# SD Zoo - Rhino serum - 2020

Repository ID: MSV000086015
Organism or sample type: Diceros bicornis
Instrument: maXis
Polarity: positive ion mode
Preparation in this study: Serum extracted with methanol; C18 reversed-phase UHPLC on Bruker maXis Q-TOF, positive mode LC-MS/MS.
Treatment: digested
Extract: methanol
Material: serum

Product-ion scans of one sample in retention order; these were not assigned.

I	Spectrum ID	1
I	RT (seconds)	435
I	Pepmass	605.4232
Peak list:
<103.076, 4>
<123.048, 2>
<159.138, 2>
<165.048, 2>
<195.103, 2>
<309.202, 5>
<311.262, 2>
<321.239, 4>
<603.882, 2>
<605.422, 100>
$$$$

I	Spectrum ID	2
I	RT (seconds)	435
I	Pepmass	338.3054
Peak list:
<82.067, 6>
<97.066, 5>
<109.104, 8>
<266.289, 9>
<278.285, 100>
<279.288, 32>
<321.213, 7>
$$$$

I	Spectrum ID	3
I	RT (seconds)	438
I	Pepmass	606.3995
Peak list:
<89.061, 4>
<103.075, 4>
<123.042, 5>
<147.098, 4>
<177.112, 3>
<211.095, 4>
<213.109, 3>
<215.080, 3>
<343.216, 4>
<606.395, 100>
$$$$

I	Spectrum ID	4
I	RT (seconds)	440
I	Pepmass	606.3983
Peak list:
<195.102, 6>
<325.157, 5>
<433.198, 5>
<603.391, 6>
<606.396, 100>
$$$$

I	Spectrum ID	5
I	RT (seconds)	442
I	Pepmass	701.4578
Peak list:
<113.062, 5>
<133.088, 5>
<209.077, 5>
<281.100, 5>
<343.223, 10>
<345.238, 9>
<385.179, 4>
<699.437, 7>
<699.779, 7>
<701.454, 100>
$$$$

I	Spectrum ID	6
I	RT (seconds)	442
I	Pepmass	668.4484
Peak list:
<89.059, 15>
<123.043, 21>
<133.087, 18>
<181.081, 18>
<203.163, 16>
<345.238, 23>
<665.409, 19>
<666.369, 17>
<666.872, 25>
<668.441, 100>
$$$$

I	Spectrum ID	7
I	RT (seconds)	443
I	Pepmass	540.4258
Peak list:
<102.094, 7>
<123.040, 9>
<123.116, 13>
<283.261, 35>
<284.266, 7>
<300.286, 5>
<340.322, 100>
<341.322, 19>
<342.324, 5>
<540.424, 18>
$$$$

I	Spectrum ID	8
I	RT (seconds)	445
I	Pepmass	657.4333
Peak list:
<123.040, 6>
<133.084, 5>
<191.132, 4>
<195.103, 7>
<231.060, 5>
<345.238, 4>
<365.195, 4>
<655.359, 5>
<655.763, 4>
<657.428, 100>
$$$$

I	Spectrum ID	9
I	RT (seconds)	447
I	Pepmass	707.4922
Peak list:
<209.075, 2>
<237.106, 2>
<707.490, 100>
$$$$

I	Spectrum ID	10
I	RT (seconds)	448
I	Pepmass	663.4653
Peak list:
<89.061, 2>
<133.085, 2>
<323.143, 2>
<345.235, 3>
<559.240, 2>
<604.224, 2>
<661.073, 2>
<661.339, 2>
<663.466, 100>
$$$$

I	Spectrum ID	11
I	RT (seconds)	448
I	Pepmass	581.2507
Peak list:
<177.110, 4>
<181.077, 3>
<281.106, 4>
<281.137, 4>
<295.152, 6>
<339.143, 3>
<461.356, 3>
<579.327, 4>
<579.389, 20>
<581.250, 100>
$$$$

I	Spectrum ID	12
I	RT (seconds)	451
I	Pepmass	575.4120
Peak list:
<123.042, 2>
<173.133, 2>
<181.083, 3>
<193.082, 3>
<195.098, 3>
<295.149, 4>
<572.698, 3>
<573.053, 2>
<573.427, 3>
<575.414, 100>
$$$$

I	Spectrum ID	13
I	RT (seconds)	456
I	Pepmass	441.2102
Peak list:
<121.100, 29>
<123.041, 100>
<137.057, 29>
<179.066, 43>
<193.076, 27>
<195.098, 37>
<237.108, 55>
<251.123, 29>
<253.140, 33>
<267.117, 46>
$$$$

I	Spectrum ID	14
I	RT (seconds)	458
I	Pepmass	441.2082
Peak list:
<123.040, 65>
<137.057, 61>
<181.081, 50>
<197.077, 43>
<209.080, 61>
<237.106, 90>
<251.126, 47>
<255.121, 41>
<267.121, 100>
<343.239, 40>
$$$$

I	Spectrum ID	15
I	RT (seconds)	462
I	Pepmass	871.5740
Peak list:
<325.166, 5>
<329.162, 6>
<515.023, 7>
<871.576, 100>
$$$$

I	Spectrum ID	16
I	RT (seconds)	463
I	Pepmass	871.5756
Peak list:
<295.149, 6>
<337.126, 6>
<343.226, 6>
<732.545, 6>
<871.575, 100>
$$$$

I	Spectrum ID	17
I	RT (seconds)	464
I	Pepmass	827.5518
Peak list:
<137.057, 4>
<237.107, 4>
<255.122, 3>
<826.039, 5>
<827.548, 100>
$$$$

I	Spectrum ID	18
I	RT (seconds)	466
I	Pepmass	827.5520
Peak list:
<123.042, 7>
<194.085, 4>
<383.172, 5>
<825.519, 8>
<827.547, 100>
$$$$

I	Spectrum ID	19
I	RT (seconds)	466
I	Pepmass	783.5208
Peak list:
<123.081, 5>
<780.452, 5>
<781.520, 11>
<783.524, 100>
$$$$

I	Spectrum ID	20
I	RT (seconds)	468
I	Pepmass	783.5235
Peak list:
<123.046, 4>
<131.106, 5>
<211.102, 4>
<221.114, 4>
<237.107, 8>
<397.214, 4>
<517.173, 4>
<781.517, 4>
<783.524, 100>
$$$$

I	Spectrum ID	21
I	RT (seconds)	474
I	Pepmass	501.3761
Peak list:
<97.069, 4>
<179.069, 4>
<181.084, 7>
<237.108, 12>
<251.123, 4>
<254.150, 4>
<311.149, 6>
<498.319, 5>
<498.816, 6>
<501.378, 100>
$$$$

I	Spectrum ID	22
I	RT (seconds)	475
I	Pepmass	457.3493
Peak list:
<123.041, 6>
<136.046, 5>
<137.061, 7>
<179.066, 5>
<193.084, 8>
<209.077, 8>
<237.106, 5>
<343.214, 10>
<455.286, 5>
<457.349, 100>
$$$$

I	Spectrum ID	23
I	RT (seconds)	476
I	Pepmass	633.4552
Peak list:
<80.948, 6>
<191.128, 4>
<195.101, 7>
<211.091, 5>
<291.128, 5>
<633.453, 100>
$$$$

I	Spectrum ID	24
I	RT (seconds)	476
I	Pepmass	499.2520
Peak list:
<109.065, 44>
<123.039, 47>
<179.066, 47>
<193.084, 59>
<195.097, 71>
<237.111, 100>
<295.156, 46>
<309.164, 52>
<311.145, 48>
<383.214, 47>
$$$$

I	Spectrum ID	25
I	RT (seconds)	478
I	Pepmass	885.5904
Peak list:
<133.086, 7>
<251.126, 4>
<359.109, 4>
<885.590, 100>
$$$$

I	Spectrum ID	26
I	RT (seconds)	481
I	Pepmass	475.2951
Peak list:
<147.117, 9>
<197.077, 6>
<251.046, 100>
<252.053, 8>
<307.109, 81>
<308.112, 26>
<325.117, 6>
<363.173, 54>
<364.176, 18>
<473.332, 6>
$$$$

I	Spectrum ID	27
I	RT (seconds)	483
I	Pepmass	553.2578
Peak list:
<123.042, 4>
<179.068, 4>
<277.145, 5>
<311.142, 4>
<419.183, 5>
<550.624, 5>
<551.246, 3>
<551.277, 4>
<551.630, 4>
<553.257, 100>
$$$$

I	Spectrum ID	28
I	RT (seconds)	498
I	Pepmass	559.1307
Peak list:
<123.043, 7>
<181.082, 9>
<223.062, 7>
<237.110, 10>
<253.137, 7>
<271.115, 6>
<307.156, 8>
<357.073, 6>
<557.367, 6>
<559.132, 100>
$$$$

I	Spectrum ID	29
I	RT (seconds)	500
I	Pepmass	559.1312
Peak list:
<123.042, 12>
<179.066, 6>
<197.078, 9>
<237.112, 15>
<255.119, 7>
<301.067, 7>
<313.161, 7>
<357.069, 6>
<557.420, 7>
<559.132, 100>
$$$$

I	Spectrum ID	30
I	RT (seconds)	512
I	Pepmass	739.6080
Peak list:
<101.095, 5>
<133.086, 5>
<193.081, 5>
<195.100, 5>
<237.113, 5>
<379.172, 7>
<381.189, 11>
<381.297, 100>
<382.298, 11>
<737.377, 5>
$$$$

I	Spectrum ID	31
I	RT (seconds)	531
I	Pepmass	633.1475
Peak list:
<123.041, 9>
<181.084, 8>
<193.087, 6>
<223.095, 8>
<238.108, 5>
<253.104, 8>
<295.147, 6>
<309.131, 7>
<335.181, 6>
<633.152, 100>
$$$$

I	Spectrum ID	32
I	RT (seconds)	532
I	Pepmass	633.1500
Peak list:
<137.060, 3>
<153.050, 3>
<195.099, 3>
<225.060, 5>
<237.108, 7>
<356.073, 3>
<357.069, 7>
<358.070, 3>
<407.206, 3>
<633.147, 100>
$$$$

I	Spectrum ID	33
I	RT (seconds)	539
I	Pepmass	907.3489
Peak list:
<181.085, 2>
<197.080, 3>
<226.958, 2>
<255.122, 2>
<285.132, 2>
<295.148, 3>
<325.162, 2>
<329.158, 3>
<381.192, 2>
<907.350, 100>
$$$$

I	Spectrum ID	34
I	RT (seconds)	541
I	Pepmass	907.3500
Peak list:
<221.114, 1>
<269.144, 1>
<281.132, 1>
<351.180, 1>
<369.157, 1>
<421.225, 1>
<587.550, 1>
<907.350, 100>
$$$$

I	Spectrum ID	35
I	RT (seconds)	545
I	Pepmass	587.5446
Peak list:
<123.044, 4>
<137.057, 8>
<181.088, 4>
<184.889, 6>
<197.077, 12>
<237.106, 4>
<251.125, 6>
<267.119, 5>
<585.432, 6>
<587.548, 100>
$$$$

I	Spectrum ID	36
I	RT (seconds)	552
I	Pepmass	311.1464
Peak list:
<97.067, 56>
<100.076, 55>
<121.065, 89>
<123.042, 69>
<179.066, 57>
<181.081, 80>
<237.113, 81>
<251.124, 100>
<253.139, 59>
<311.143, 63>
$$$$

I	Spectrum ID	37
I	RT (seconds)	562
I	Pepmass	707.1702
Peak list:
<123.041, 3>
<137.057, 3>
<181.082, 3>
<197.078, 3>
<223.094, 2>
<237.110, 5>
<356.067, 2>
<357.070, 4>
<705.412, 3>
<707.170, 100>
$$$$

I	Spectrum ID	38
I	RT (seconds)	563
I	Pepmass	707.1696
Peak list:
<123.040, 2>
<223.066, 2>
<237.108, 2>
<255.130, 2>
<311.148, 2>
<356.073, 3>
<357.067, 5>
<361.030, 2>
<365.194, 2>
<707.170, 100>
$$$$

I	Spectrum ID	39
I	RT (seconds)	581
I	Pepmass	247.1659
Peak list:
<107.061, 6>
<124.087, 100>
<125.090, 10>
<148.087, 21>
<149.088, 5>
<165.112, 14>
<189.111, 4>
$$$$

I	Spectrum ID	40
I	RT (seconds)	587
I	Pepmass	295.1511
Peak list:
<123.042, 20>
<179.067, 87>
<180.070, 12>
<195.098, 18>
<196.099, 9>
<235.095, 19>
<237.109, 100>
<238.116, 9>
<293.134, 9>
<295.150, 12>
$$$$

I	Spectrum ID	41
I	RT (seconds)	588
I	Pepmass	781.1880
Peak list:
<123.042, 7>
<137.058, 4>
<223.063, 6>
<237.110, 5>
<253.138, 4>
<295.150, 5>
<356.071, 3>
<357.069, 5>
<397.186, 4>
<781.186, 100>
$$$$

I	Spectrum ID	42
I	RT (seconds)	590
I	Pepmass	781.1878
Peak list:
<123.043, 5>
<237.108, 5>
<295.149, 5>
<349.160, 3>
<355.068, 5>
<356.068, 4>
<357.070, 4>
<361.021, 3>
<369.187, 4>
<781.188, 100>
$$$$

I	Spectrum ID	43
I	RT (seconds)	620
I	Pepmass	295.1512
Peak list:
<123.040, 23>
<179.067, 100>
<195.098, 29>
<207.096, 10>
<235.094, 42>
<235.131, 9>
<237.110, 96>
<293.134, 26>
<293.171, 13>
<295.153, 20>
$$$$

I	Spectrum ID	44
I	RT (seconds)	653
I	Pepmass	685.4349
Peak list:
<123.041, 9>
<137.058, 8>
<181.081, 7>
<197.079, 6>
<223.094, 5>
<325.159, 5>
<329.159, 5>
<367.172, 6>
<381.188, 5>
<685.436, 100>
$$$$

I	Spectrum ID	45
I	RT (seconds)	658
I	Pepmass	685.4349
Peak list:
<123.043, 1>
<137.057, 1>
<181.083, 1>
<197.079, 1>
<226.952, 1>
<237.108, 1>
<255.119, 1>
<329.158, 1>
<369.189, 1>
<685.436, 100>
$$$$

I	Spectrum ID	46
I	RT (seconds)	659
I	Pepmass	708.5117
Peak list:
<123.041, 24>
<237.111, 21>
<495.265, 77>
<496.273, 19>
<551.327, 87>
<552.328, 44>
<607.391, 100>
<608.395, 55>
<663.450, 97>
<664.451, 34>
$$$$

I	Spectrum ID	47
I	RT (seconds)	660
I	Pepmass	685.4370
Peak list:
<123.042, 2>
<181.082, 1>
<197.079, 1>
<216.923, 1>
<237.111, 1>
<255.120, 1>
<295.152, 1>
<325.163, 1>
<381.194, 1>
<685.435, 100>
$$$$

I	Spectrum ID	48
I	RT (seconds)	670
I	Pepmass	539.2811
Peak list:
<123.042, 20>
<235.133, 16>
<237.107, 26>
<251.127, 16>
<281.296, 19>
<282.279, 100>
<283.282, 22>
<295.154, 20>
<299.303, 16>
<539.276, 14>
$$$$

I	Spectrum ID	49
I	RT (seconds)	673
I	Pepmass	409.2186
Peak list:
<123.041, 41>
<179.068, 84>
<179.105, 33>
<195.099, 41>
<223.094, 35>
<237.109, 100>
<293.134, 27>
<351.180, 41>
<407.202, 35>
<409.217, 66>
$$$$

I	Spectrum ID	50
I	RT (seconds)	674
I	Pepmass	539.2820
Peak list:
<123.041, 11>
<181.084, 8>
<209.077, 6>
<237.109, 15>
<281.294, 16>
<282.279, 100>
<283.283, 27>
<295.150, 8>
<299.305, 18>
<537.267, 7>
$$$$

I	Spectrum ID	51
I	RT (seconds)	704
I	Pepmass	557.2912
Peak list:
<123.042, 96>
<158.963, 38>
<181.083, 77>
<193.084, 36>
<195.097, 67>
<237.108, 100>
<251.124, 36>
<295.147, 83>
<311.145, 54>
<557.295, 39>
$$$$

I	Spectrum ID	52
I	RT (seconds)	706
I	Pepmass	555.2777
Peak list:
<123.041, 54>
<179.067, 32>
<181.083, 50>
<193.082, 36>
<195.099, 42>
<237.108, 100>
<251.125, 39>
<293.134, 30>
<295.152, 32>
<553.296, 35>
$$$$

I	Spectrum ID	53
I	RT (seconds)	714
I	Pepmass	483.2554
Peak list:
<123.042, 58>
<137.057, 36>
<181.085, 52>
<209.077, 29>
<223.094, 34>
<237.109, 100>
<295.151, 51>
<351.177, 32>
<481.251, 32>
<483.257, 35>
$$$$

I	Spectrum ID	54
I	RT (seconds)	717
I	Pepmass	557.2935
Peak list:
<123.041, 100>
<181.082, 94>
<195.098, 67>
<197.077, 53>
<216.922, 56>
<223.094, 56>
<226.953, 45>
<237.109, 100>
<295.151, 98>
<311.143, 58>
$$$$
